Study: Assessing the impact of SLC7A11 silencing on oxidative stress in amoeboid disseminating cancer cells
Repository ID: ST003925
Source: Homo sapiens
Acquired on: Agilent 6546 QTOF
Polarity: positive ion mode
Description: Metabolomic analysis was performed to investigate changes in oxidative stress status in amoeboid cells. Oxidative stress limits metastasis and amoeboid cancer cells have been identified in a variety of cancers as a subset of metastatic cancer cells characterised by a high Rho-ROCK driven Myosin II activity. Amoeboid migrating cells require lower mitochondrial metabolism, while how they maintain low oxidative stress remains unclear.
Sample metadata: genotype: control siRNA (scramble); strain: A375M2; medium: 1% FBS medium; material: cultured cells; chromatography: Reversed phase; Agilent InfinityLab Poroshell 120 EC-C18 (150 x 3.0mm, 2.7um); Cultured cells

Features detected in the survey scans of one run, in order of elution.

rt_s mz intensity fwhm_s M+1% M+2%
409 445.007 5.3e3 7 - -
410 110.060 2.1e4 14 - -
410 486.033 2.0e4 12 - -
410 310.078 1.9e4 11 20 -
410 276.095 6.4e3 14 - -
410 683.977 6.4e3 10 - -
410 499.090 5.7e3 7 - -
410 213.086 5.5e3 10 - -
411 316.087 2.3e4 12 13 -
411 202.179 2.1e4 8 12 -
411 301.142 7.5e3 6 - -
411 529.983 6.8e3 52 - -
411 115.075 5.9e3 13 - -
411 529.995 5.7e3 8 - -
411 182.044 5.7e3 12 - -
412 154.084 1.0e4 8 - -
412 131.053 8.7e3 13 - -
412 424.101 7.0e3 6 - -
412 492.049 6.0e3 11 - -
413 195.112 1.5e4 8 - -
413 370.103 6.1e3 16 - -
414 226.128 8.5e3 15 - -
414 214.154 7.7e3 4 - -
414 280.090 6.3e3 8 - -
415 134.099 8.7e3 9 - -
415 116.089 6.7e3 17 - -
416 214.927 1.4e4 14 - -
416 343.233 9.2e3 7 - -
416 119.035 8.0e3 8 - -
417 535.986 2.3e4 5 21 -
417 241.154 2.0e4 9 17 -
417 360.024 1.3e4 5 - -
417 366.040 1.2e4 5 - -
417 194.044 1.1e4 4 - -
417 304.065 1.1e4 4 - -
417 711.948 1.0e4 4 - -
417 258.060 7.7e3 4 - -
417 102.054 7.5e3 5 - -
417 276.071 7.2e3 4 - -
417 212.054 7.1e3 6 - -
417 542.001 6.7e3 5 - -
417 520.009 5.5e3 5 - -
418 156.076 1.8e4 9 - -
418 348.121 1.7e4 23 - -
418 162.066 1.5e4 7 - -
418 211.117 1.2e4 10 - -
418 557.967 8.8e3 5 - -
418 144.065 8.4e3 22 - -
418 237.133 8.3e3 7 - -
418 453.169 5.6e3 5 - -
419 327.079 2.7e4 5 14 -
419 103.054 1.6e4 5 - -
419 305.097 8.9e3 5 - -
419 190.106 7.3e3 6 - -
419 108.080 6.8e3 6 - -
419 108.055 5.8e3 7 - -
419 148.060 5.5e3 7 - -
420 107.049 2.6e4 5 - -
420 303.105 2.2e4 10 17 -
420 118.065 2.0e4 5 - -
420 395.991 2.0e4 5 - -
420 105.044 1.9e4 5 - -
420 204.063 1.6e4 5 - -
420 137.059 1.5e4 5 - -
420 117.057 9.0e3 4 - -
420 226.044 7.0e3 5 - -
420 417.973 6.9e3 6 - -
420 571.954 5.7e3 4 - -
421 110.975 1.3e4 7 - -
421 332.943 1.2e4 8 - -
421 156.980 9.0e3 10 - -
421 370.891 7.9e3 9 - -
421 435.208 6.7e3 8 - -
421 138.970 5.7e3 7 - -
422 457.189 9.0e3 7 - -
422 354.926 7.9e3 8 - -
422 288.074 7.2e3 6 - -
422 376.906 5.9e3 24 - -
422 721.913 5.7e3 43 - -
423 396.896 1.1e4 133 - -
423 632.789 8.1e3 76 - -
423 308.065 6.4e3 9 - -
423 565.937 6.2e3 11 - -
424 316.087 2.4e4 6 - -
424 486.034 2.1e4 7 17 -
424 216.054 1.7e4 9 - -
424 310.077 1.7e4 6 - -
424 330.034 1.3e4 9 26 30
424 277.079 1.2e4 9 - -
424 508.014 1.2e4 8 - -
424 508.003 1.1e4 14 27 -
424 543.955 8.2e3 10 - -
424 332.024 8.1e3 8 - -
424 352.017 7.9e3 10 - -
424 683.974 7.5e3 5 - -
424 440.861 7.4e3 103 - -
424 383.960 7.1e3 9 - -
424 441.164 7.0e3 6 - -
424 661.997 7.0e3 6 - -
424 523.980 6.7e3 6 - -
424 492.048 6.4e3 6 - -
424 529.998 5.9e3 7 - -
424 432.237 5.5e3 7 - -
425 367.993 2.3e4 11 14 -
425 154.084 1.9e4 7 - -
425 301.143 1.5e4 6 21 -
425 176.065 1.5e4 11 - -
425 499.087 1.1e4 7 - -
425 477.106 8.4e3 7 21 -
425 389.975 7.6e3 16 - -
425 200.076 7.6e3 9 - -
425 323.124 6.6e3 5 - -
425 285.166 6.6e3 5 - -
425 705.957 6.5e3 6 - -
425 521.973 5.4e3 10 - -
426 170.048 8.9e3 7 - -
427 339.202 2.0e4 12 23 -
427 250.092 9.8e3 8 - -
427 259.091 6.5e3 9 - -
428 465.317 1.8e4 6 20 -
428 298.096 9.4e3 5 - -
428 199.071 9.2e3 7 - -
428 213.085 7.5e3 11 - -
429 109.063 2.6e4 5 - -
429 162.065 6.6e3 6 - -
429 471.022 6.1e3 9 - -
429 195.075 5.9e3 9 - -
429 134.044 5.9e3 8 - -
429 194.117 5.7e3 5 - -
430 239.102 2.2e4 10 16 -
430 453.317 2.2e4 8 26 -
430 316.113 9.9e3 8 - -
430 229.117 6.3e3 31 - -
431 249.134 1.4e4 7 - -
432 311.153 1.4e4 7 29 -
432 328.197 9.5e3 14 26 -
432 318.964 8.6e3 17 - -
432 245.098 7.4e3 7 - -
432 366.078 5.7e3 6 - -
432 377.124 5.3e3 8 - -
433 155.081 1.4e4 19 - -
433 401.213 1.3e4 6 - -
434 182.057 1.4e4 7 - -
434 656.967 6.2e3 10 - -
435 289.076 1.4e4 14 15 -
435 543.955 6.0e3 5 - -
436 181.105 1.3e4 15 - -
436 634.986 8.7e3 16 - -
436 481.003 8.1e3 11 - -
436 256.165 5.7e3 20 - -
437 459.023 2.2e4 10 19 -
437 183.112 1.5e4 21 17 -
437 374.916 1.0e4 65 - -
437 157.097 9.0e3 21 - -
437 239.033 5.9e3 15 - -
437 572.859 5.4e3 71 - -
438 127.059 1.2e4 7 - -
439 285.081 2.4e4 8 17 -
439 142.086 1.9e4 9 13 -
439 227.112 1.5e4 12 18 -
439 249.134 1.4e4 5 - -
439 169.133 1.4e4 15 - -
439 153.102 1.1e4 14 - -
439 242.131 9.4e3 9 - -
439 168.064 5.6e3 5 - -
439 258.116 5.4e3 5 - -
440 487.018 2.6e4 7 - -
440 213.123 2.3e4 15 - -
440 209.101 1.7e4 9 18 -
440 110.060 1.4e4 25 - -
440 455.027 1.4e4 15 15 -
440 311.054 1.2e4 6 - -
440 317.071 1.2e4 7 - -
440 274.111 1.1e4 8 31 -
440 662.980 1.1e4 6 - -
440 169.096 6.9e3 6 - -
440 199.070 5.9e3 8 - -
440 198.962 5.4e3 58 - -
441 279.072 1.3e4 15 21 -
441 269.110 7.3e3 22 - -
441 477.009 6.2e3 14 - -
442 295.126 1.3e4 8 - -
442 186.076 6.5e3 5 - -
442 273.143 6.2e3 7 - -
444 454.181 8.7e3 9 - -
445 235.084 2.2e4 6 - -
445 159.065 1.1e4 6 - -
446 262.164 1.3e4 11 - -
447 185.045 8.5e3 8 - -
447 202.016 7.8e3 8 - -
448 291.038 1.5e4 14 - -
448 243.123 1.2e4 15 - -
448 374.909 1.1e4 10 - -
448 197.989 1.0e4 8 - -
448 194.103 7.0e3 8 - -
449 487.018 2.6e4 7 19 -
449 460.984 2.4e4 8 17 10
449 285.021 1.5e4 9 - -
449 186.058 1.0e4 7 - -
449 662.980 8.6e3 7 - -
